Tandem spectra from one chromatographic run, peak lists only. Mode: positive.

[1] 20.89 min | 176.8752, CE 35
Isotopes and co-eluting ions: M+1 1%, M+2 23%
88.0216 7, 101.0601 5, 149.0233 29, 176.8754 1000

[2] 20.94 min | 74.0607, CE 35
72.0453 6, 74.0608 1000

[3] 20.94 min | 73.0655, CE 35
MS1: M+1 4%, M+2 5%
53.0031 143, 53.0630 17, 54.3619 22, 55.0189 22, 55.0552 29, 64.5104 21, 73.0656 1000

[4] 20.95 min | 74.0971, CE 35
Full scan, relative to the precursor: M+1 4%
56.0503 8, 68.9426 6, 71.0742 7, 74.0971 1000

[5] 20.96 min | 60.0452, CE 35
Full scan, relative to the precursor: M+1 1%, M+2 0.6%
59.0613 47, 60.0453 1000, 60.0816 11

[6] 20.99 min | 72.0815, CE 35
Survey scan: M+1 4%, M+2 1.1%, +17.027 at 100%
53.0031 7, 55.0187 24, 55.0551 8, 72.0815 1000

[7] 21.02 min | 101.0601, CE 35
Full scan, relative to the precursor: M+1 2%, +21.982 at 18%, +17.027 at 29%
58.0660 360, 72.0815 184, 74.0608 262, 74.0971 1000, 101.0600 278

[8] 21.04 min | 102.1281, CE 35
68.9261 1000

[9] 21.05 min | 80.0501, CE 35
56.5289 887, 63.7235 1000

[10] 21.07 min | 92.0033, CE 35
56.8734 984, 59.8625 1000

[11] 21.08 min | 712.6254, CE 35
50.6278 762, 54.8119 783, 74.7669 857, 86.1691 1000, 99.1778 887, 99.9504 933, 101.1552 922, 110.2495 993, 207.6603 848

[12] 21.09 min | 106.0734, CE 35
53.8707 849, 56.4186 887, 66.7159 1000

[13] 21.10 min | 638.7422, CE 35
66.9066 836, 313.7074 967, 474.3974 969, 608.1353 1000, 621.3164 932, 633.6337 970

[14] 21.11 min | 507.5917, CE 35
58.6360 813, 77.6585 817, 87.5906 955, 263.3653 1000

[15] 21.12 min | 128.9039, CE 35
54.4688 758, 59.9232 770, 60.4538 861, 73.3798 823, 83.0644 909, 98.5450 1000, 113.5951 954, 115.4173 858

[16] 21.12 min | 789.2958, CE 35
56.9373 739, 83.0291 692, 136.8336 1000, 199.9317 727, 402.1823 740, 403.8009 753, 451.9559 879, 512.2881 826, 515.0932 874, 557.7433 860, 675.7094 822

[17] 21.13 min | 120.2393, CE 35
51.0083 777, 53.5806 821, 54.3558 835, 56.6592 731, 58.3556 1000, 63.1647 799, 72.1995 753, 76.4636 765, 88.3097 798, 94.4053 774, 101.6650 790, 102.7032 806, 104.9451 781

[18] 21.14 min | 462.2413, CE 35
62.0065 678, 193.0851 825, 219.1523 1000, 417.7792 999

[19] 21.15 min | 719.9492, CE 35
88.0879 792, 96.0955 823, 152.9378 801, 544.1514 1000

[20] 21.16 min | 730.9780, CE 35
131.1014 870, 154.8731 820, 172.0684 778, 178.8069 922, 392.6797 1000, 445.4167 974, 457.9183 920

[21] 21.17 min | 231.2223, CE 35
64.4539 801, 66.9215 811, 70.1649 956, 71.6068 792, 77.1944 780, 121.1485 883, 178.1296 1000

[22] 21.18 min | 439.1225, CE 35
98.0104 956, 102.0703 932, 182.2165 985, 350.8253 1000

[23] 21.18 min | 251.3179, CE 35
55.3123 854, 55.8458 816, 57.2335 820, 58.1503 957, 58.3991 911, 105.1613 1000, 121.4211 886, 140.5517 940, 140.9128 954

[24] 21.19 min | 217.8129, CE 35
57.9459 905, 68.4047 1000, 77.2653 907, 86.9694 877, 105.9485 858

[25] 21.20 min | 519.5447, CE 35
53.7718 750, 58.4501 886, 58.6209 730, 59.9043 693, 68.7663 785, 70.5518 712, 70.6535 762, 126.1838 879, 134.4812 811, 138.8321 839, 158.4178 859, 164.7238 1000, 222.3415 978, 244.9042 966

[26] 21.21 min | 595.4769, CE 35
83.4245 993, 88.0969 909, 98.1940 941, 124.4499 878, 128.3185 949, 128.7207 859, 323.9665 1000

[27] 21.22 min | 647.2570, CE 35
57.0129 685, 67.0876 654, 118.8991 636, 224.1626 785, 297.9032 713, 485.1420 677, 608.3693 1000

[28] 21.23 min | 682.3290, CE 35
55.4464 702, 79.1127 708, 81.8401 1000, 125.7495 757, 159.6077 834, 164.2676 829, 232.3704 861, 286.9400 772, 451.0499 957

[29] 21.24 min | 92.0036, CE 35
59.8888 1000, 63.5846 946, 70.2331 887

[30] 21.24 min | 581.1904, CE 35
63.2485 797, 63.5497 824, 67.4714 935, 68.8270 848, 87.2330 952, 93.8950 958, 116.5719 971, 165.7576 971, 249.3927 933, 289.5992 1000, 300.1941 954, 512.9622 988

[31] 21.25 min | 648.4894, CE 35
54.2397 801, 54.5384 796, 58.9210 736, 65.3992 923, 68.2446 1000, 69.2723 867, 112.3107 835, 114.4471 872, 254.2706 945, 260.4811 984

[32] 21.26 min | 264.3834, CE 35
54.9726 791, 72.9737 869, 119.0997 1000, 246.0621 984

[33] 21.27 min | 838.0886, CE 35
113.0893 770, 183.1227 925, 225.2768 755, 335.6986 948, 580.6597 1000

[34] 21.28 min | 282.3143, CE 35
52.8016 809, 53.4023 824, 64.3401 782, 67.5665 839, 119.8712 924, 253.2756 1000

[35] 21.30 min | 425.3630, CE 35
106.9170 833, 111.8705 759, 194.1202 761, 196.1703 812, 269.7851 1000, 408.6996 835

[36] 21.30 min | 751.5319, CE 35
110.9915 795, 138.9350 823, 219.8079 853, 275.1149 971, 296.8269 1000

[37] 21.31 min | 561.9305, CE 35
96.0684 808, 213.8664 872, 217.9460 885, 249.2092 1000, 314.8841 896

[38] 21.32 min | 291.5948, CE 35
58.8777 711, 75.2703 787, 85.3112 663, 91.1426 772, 105.4369 801, 135.3294 789, 186.7681 836, 191.6770 1000, 229.2981 774, 259.4762 801

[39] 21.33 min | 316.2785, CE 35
51.7091 794, 52.7580 866, 53.5292 817, 55.4016 839, 66.2140 931, 88.4611 833, 98.8148 1000, 146.5785 775, 167.4351 896, 214.0777 778, 223.0927 879, 294.8556 817

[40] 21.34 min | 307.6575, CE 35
51.7177 932, 60.1607 867, 63.4622 785, 66.8855 854, 68.5653 1000, 95.8734 905

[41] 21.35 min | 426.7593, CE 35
53.9758 714, 62.9061 868, 117.0025 832, 191.2015 1000

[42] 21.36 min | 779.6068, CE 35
83.8882 861, 85.9733 838, 92.9483 917, 114.1527 883, 360.7679 1000, 386.2693 946, 444.4628 851, 550.5941 951

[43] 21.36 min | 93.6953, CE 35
55.9849 775, 56.7639 1000, 87.3168 770

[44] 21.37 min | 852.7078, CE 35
118.7137 932, 135.9518 929, 518.7619 1000

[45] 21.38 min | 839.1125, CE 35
58.8900 760, 82.9897 778, 206.0098 812, 243.0002 1000, 410.1797 770

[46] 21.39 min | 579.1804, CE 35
66.0188 888, 66.8437 801, 127.7920 904, 474.9292 995, 515.5045 1000

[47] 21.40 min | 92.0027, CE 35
54.5167 880, 64.7494 827, 69.1650 1000, 82.2122 894, 89.4212 859

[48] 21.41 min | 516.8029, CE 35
62.0073 771, 99.9902 883, 119.8960 916, 155.9836 920, 156.1500 855, 160.1578 883, 258.3118 923, 318.7868 948, 339.9057 898, 346.1301 1000, 435.2076 955

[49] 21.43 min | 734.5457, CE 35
79.8715 839, 95.0874 688, 167.0624 949, 207.1356 942, 259.8509 914, 357.2666 1000, 458.9683 856

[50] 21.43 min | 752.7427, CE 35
67.9755 809, 86.0392 847, 96.1144 1000, 121.1287 994, 491.2102 944

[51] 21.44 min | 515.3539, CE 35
54.1821 819, 62.7410 875, 69.3390 929, 69.8906 841, 90.8003 887, 94.3098 1000, 117.4150 938, 151.7943 894, 243.1215 997

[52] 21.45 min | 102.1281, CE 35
54.8785 922, 62.3764 939, 63.4468 924, 64.6768 937, 69.7160 948, 73.8225 894, 83.7514 1000, 84.1353 951, 94.5620 946

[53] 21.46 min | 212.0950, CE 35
57.8638 766, 62.3137 760, 71.3133 957, 96.9133 1000, 101.3307 892, 112.4474 865, 115.1719 933

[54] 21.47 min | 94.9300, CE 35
54.3915 863, 58.5397 747, 87.2691 1000, 91.4978 886, 91.5033 979, 93.0988 919

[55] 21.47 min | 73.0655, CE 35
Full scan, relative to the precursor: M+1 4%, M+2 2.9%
50.0149 925, 50.8157 806, 50.8261 806, 54.2593 854, 54.8977 626, 56.8874 810, 56.9373 755, 58.2200 884, 58.9498 738, 59.1725 1000, 62.0027 795, 63.0936 751, 63.2464 956, 63.2700 889, 63.3016 875, 64.3220 799, 65.4162 846, 66.9721 960, 68.9540 777, 69.4008 893, 70.9309 857, 71.2938 983

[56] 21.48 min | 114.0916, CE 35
50.2165 727, 52.1703 927, 58.0250 899, 58.5668 867, 63.0676 794, 65.4392 921, 79.2746 1000, 83.4136 833, 92.5875 827, 102.3549 847

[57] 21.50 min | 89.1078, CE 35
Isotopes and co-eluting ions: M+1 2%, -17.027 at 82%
50.0676 827, 51.6390 771, 53.7482 808, 62.8496 917, 63.3056 901, 69.9464 1000

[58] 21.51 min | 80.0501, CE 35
67.5948 982, 71.5287 1000, 77.1509 931

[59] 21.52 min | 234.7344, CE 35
53.0272 754, 93.0627 951, 113.1163 1000, 156.8814 999, 188.2073 931

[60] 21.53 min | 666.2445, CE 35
56.4729 719, 62.2183 753, 65.7096 929, 68.6039 712, 86.4105 755, 88.3053 959, 116.3793 739, 149.1322 876, 156.2214 934, 210.2901 926, 416.2253 871, 616.9065 1000

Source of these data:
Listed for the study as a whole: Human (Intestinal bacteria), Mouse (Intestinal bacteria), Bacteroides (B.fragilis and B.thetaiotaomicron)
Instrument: Thermo Q-Exactive HF
Material: microbial cells
Treatment: 13C-labelled inulin tracer
Time: 24 h
Method: HILIC-HRMS
Sample: sample source: Human feces
Data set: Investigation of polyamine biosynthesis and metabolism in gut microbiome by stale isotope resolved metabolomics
